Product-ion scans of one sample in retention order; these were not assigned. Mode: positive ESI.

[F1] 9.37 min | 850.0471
183.9523:9 184.0715:30 209.9096:9 226.9136:9 244.9213:9 248.9178:12 263.0753:10 277.0024:9 319.9311:16 586.4258:10 617.0958:13 648.4512:9 675.9718:9 722.7625:11 741.6629:9 808.0050:100 809.0021:35 816.3336:9 819.2709:9 828.4910:10 832.5031:9 850.0579:10

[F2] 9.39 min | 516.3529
89.0609:10 123.0890:10 135.0808:10 178.0898:14 181.1170:14 205.1076:11 225.0636:12 273.8896:13 279.9697:10 298.0794:10 299.0665:14 348.0179:15 357.0811:12 393.0224:11 401.2411:10 416.2192:10 438.8200:12 446.5230:10 470.5200:14 471.2232:10 471.3330:29 516.3542:100

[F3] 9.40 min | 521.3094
123.0417:3 133.0656:4 149.0137:3 161.0436:3 171.0711:3 180.0712:3 181.0835:3 185.0831:3 216.9172:3 253.0059:3 275.1573:3 286.8992:3 317.0313:3 337.0857:3 385.9912:3 429.2878:3 458.1620:3 458.7054:3 462.1381:3 479.2400:3 518.3555:3 521.3094:100

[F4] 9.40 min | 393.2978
101.0651:9 113.1336:12 122.9143:7 123.1094:7 135.0790:8 143.0895:11 148.9746:7 170.0135:9 207.1125:8 214.1364:8 225.0545:9 237.0681:9 237.1091:10 262.9508:8 272.1465:8 287.1132:8 295.1918:9 301.1028:9 328.8109:7 353.0338:10 368.2785:11 393.2954:100

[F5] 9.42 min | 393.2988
98.1085:5 115.0329:5 121.1008:4 148.9911:6 151.9926:5 153.0300:5 181.0251:5 184.0736:5 200.0566:5 215.0488:4 239.0924:5 244.8634:5 258.8611:5 259.1264:6 281.1872:6 326.8181:4 328.8287:6 364.9926:4 371.1770:5 373.2318:4 391.2067:11 393.2965:100

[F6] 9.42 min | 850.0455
163.0124:10 184.0749:56 185.0826:14 210.9178:11 234.9708:16 246.9202:11 319.9357:10 355.1375:11 389.9762:13 390.8279:17 405.1106:14 412.0003:14 414.1824:12 449.9664:11 506.2301:14 541.7745:13 655.9897:11 660.5976:13 781.9454:11 808.0034:100 808.9926:21 850.0545:29

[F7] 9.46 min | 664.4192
123.0440:10 150.1363:8 155.0732:9 181.1138:7 183.0995:7 184.0390:8 184.0739:100 185.0796:14 265.0118:7 281.0478:8 322.8812:8 341.3088:7 369.1869:7 392.8706:8 457.0266:7 483.6778:7 592.1003:10 610.1608:7 619.8818:7 661.4056:9 662.4275:16 664.4180:37

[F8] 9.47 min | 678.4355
125.0006:9 184.0748:100 185.0747:5 678.4349:34

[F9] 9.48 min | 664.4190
98.9854:6 104.1088:11 120.0549:6 125.0011:10 164.9568:5 184.0749:100 185.0728:6 216.0285:6 243.0116:6 308.3111:6 321.9788:7 346.8069:5 361.2714:6 402.3159:6 408.3965:7 431.8744:6 492.9874:6 536.1732:6 549.1973:7 584.9352:5 599.4799:6 664.4121:19

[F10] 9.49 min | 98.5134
82.9982:24 87.0048:100 88.0045:36 90.9493:7 96.0106:43 97.0109:26

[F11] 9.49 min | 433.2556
109.1020:5 123.0795:14 137.0618:7 139.9953:5 150.9267:6 154.9837:5 173.0827:6 178.9994:9 181.9462:6 184.0724:10 185.0936:6 191.1201:11 194.9978:11 223.0452:6 251.2379:7 336.9736:8 359.1750:10 387.2056:8 400.2648:6 419.2578:6 431.1155:6 433.2590:100

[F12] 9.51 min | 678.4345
87.0463:7 184.0736:100 185.0791:12 193.0867:9 222.9435:7 258.9155:7 308.9211:7 325.2186:8 374.7636:6 413.2228:8 436.8790:6 446.8143:6 453.8305:6 520.1619:7 528.8732:6 535.3084:9 581.5211:8 612.3587:6 660.4099:9 676.5688:6 676.6613:6 678.4379:82

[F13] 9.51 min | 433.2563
122.9750:7 123.0455:28 136.9284:7 139.0029:9 146.9767:11 175.0050:14 182.9986:9 185.0862:8 186.0459:7 204.1189:12 241.0795:9 246.0501:9 268.8304:7 280.8667:7 329.1605:8 335.0020:9 339.2226:9 393.3008:11 407.7525:9 411.2192:7 431.3538:8 433.2598:100

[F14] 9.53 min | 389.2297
99.9861:6 113.0601:9 129.0567:6 131.0008:7 147.0685:8 149.0231:5 152.9950:8 189.0529:7 204.8889:7 224.8515:5 239.0885:5 240.9036:6 248.9579:5 252.9693:5 274.0471:8 298.0042:6 310.2425:6 330.1347:7 331.2166:5 332.9573:6 359.1866:10 389.2282:100

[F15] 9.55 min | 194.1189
105.9573:8 107.9594:8 125.9645:10 125.9918:11 126.9670:8 135.0458:43 136.0527:15 136.9385:10 151.9393:35 152.9581:11 152.9731:9 153.9505:9 169.9567:3 170.9513:15 171.0580:10 171.9634:15 185.0798:12 187.1215:8 194.1209:100

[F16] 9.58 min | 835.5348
93.0716:10 121.1041:7 146.9820:18 184.0739:100 227.0446:7 231.1359:9 239.2367:10 248.0609:8 313.2738:12 366.2128:8 408.7313:10 478.3151:8 478.7426:9 516.8800:8 575.5023:58 576.5047:36 649.5145:9 654.5457:9 715.2338:8 780.3275:8 830.5868:8 832.5938:9

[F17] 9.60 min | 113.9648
77.8858:10 81.9974:29 82.9953:15 87.9928:11 90.9478:18 91.0013:100 91.9991:33 93.0036:22 100.0067:52 100.9444:10 101.0053:11 107.9427:11 108.0116:20 108.9613:13 113.9651:96

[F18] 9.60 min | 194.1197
107.9604:6 108.9602:7 110.9763:11 125.0703:8 128.9735:9 134.9282:7 135.0563:13 137.0979:8 138.0706:8 151.9507:22 152.9292:8 153.9467:7 156.9814:12 168.9458:8 169.9617:12 170.9595:13 172.9391:8 173.0101:6 176.9667:9 188.9462:14 189.0770:5 194.1198:100

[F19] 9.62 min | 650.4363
86.0990:10 113.0633:10 160.9290:9 184.0758:100 185.0755:19 261.0651:12 262.1348:10 279.1185:10 338.1009:11 339.2265:10 362.8442:10 403.0973:11 431.9045:14 461.9062:15 481.1645:16 566.0090:10 572.2614:10 578.5434:13 580.3455:10 583.2929:10 648.4296:39 650.4349:90

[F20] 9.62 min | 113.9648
75.9463:14 90.9486:7 91.0025:100 92.0018:52 93.0000:10 99.0257:18 100.0054:7 100.9438:9 103.0152:9 104.9581:9 113.9623:62

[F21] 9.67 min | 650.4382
125.0018:5 184.0741:100 650.4380:54

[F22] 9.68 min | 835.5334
81.0706:7 86.0981:5 99.0454:4 124.9987:14 131.0891:5 131.9317:5 146.9799:4 166.8540:4 184.0426:4 184.0753:100 185.0791:6 242.9436:4 334.0495:4 366.0229:5 448.9424:4 506.3591:5 575.5057:36 576.5106:23 583.1110:4 648.5053:5 828.5372:5 832.5685:6

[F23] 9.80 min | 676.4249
82.9441:7 86.0965:12 124.9997:9 139.0364:5 147.0999:6 184.0733:100 185.0746:29 186.0660:5 255.0840:8 268.9159:6 277.2108:12 342.7881:7 360.2637:9 362.9366:6 380.7812:6 387.1037:8 406.9141:6 431.1292:6 458.3029:9 504.5740:7 543.6967:7 603.0264:6

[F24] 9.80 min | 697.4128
89.0605:17 146.9858:15 172.0371:19 184.0757:21 202.9250:15 249.1148:19 293.1329:15 302.9536:19 314.9826:15 364.2605:17 365.3252:16 375.1595:18 383.1314:16 439.3474:41 479.6925:15 500.3243:15 537.6364:15 549.0502:15 569.7385:16 614.8550:19 632.6017:21 697.4089:100

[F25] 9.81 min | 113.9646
80.9969:13 81.9974:54 86.9961:20 91.0025:100 92.0015:27 96.8763:12 99.0067:16 99.9874:7 100.0065:36 100.9446:10 101.0055:11 103.9553:10 104.0106:17 107.0140:17 109.0138:19 113.9620:74

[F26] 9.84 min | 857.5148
86.1011:17 109.1029:16 111.0802:17 117.0911:14 118.0797:14 146.9833:14 150.9851:16 179.1479:14 184.0747:100 185.0810:20 253.1029:13 262.9510:16 283.0171:57 313.2653:28 421.9794:26 436.9585:17 478.3281:22 553.3461:13 575.5031:26 599.5068:56 729.4180:13 857.5229:34

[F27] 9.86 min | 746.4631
123.0821:8 125.0020:13 137.0590:7 141.0577:9 176.1223:7 184.0739:100 184.9662:7 185.0728:12 204.9829:7 208.9240:6 215.0642:8 305.8065:7 332.9463:7 377.1994:7 379.1795:7 397.0691:7 416.9855:8 704.4500:7 725.4011:8 732.4703:16 743.4534:10 746.4668:25

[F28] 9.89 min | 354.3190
77.0093:13 83.0837:7 95.0177:7 97.0466:7 99.0644:33 101.0433:7 117.0742:14 123.0430:7 129.0756:13 131.0894:27 135.0891:7 149.0962:7 187.0660:7 247.0455:7 312.9927:7 313.2934:30 329.2916:7 331.3083:100 332.3036:30 335.1853:7 349.3190:13 354.3193:55

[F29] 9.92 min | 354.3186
75.0273:16 77.0040:11 97.1040:9 99.0645:8 111.0622:15 117.0730:18 131.0888:13 132.0951:12 145.1045:8 147.0836:15 163.0770:10 169.0440:10 184.0693:9 230.1418:13 313.2914:53 314.2980:22 331.3032:100 332.3071:40 334.3112:9 349.3079:21 350.3157:9 354.3196:46

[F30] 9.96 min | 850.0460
132.8328:8 184.0741:82 193.1650:12 205.9876:10 227.9288:13 232.9230:8 245.9358:11 372.0486:8 428.7549:8 521.0503:8 534.6926:9 564.9393:8 575.5043:18 676.9611:8 709.3768:10 784.0773:8 808.0046:100 809.0095:21 830.5541:9 846.5575:11 846.6324:10 850.0500:23

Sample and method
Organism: Mus musculus
Mass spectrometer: maXis 4G
Preparation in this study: Plasma extracted with 100% methanol, lyophilized, resuspended in 50:50 methanol:water; undiluted and 10x dilution injected; LC-MS/MS on maXis 4G qTOF.
Material: portal vein blood plasma
Setting: specific-pathogen-free
Dose: 10x dilution
Extract: methanol
Data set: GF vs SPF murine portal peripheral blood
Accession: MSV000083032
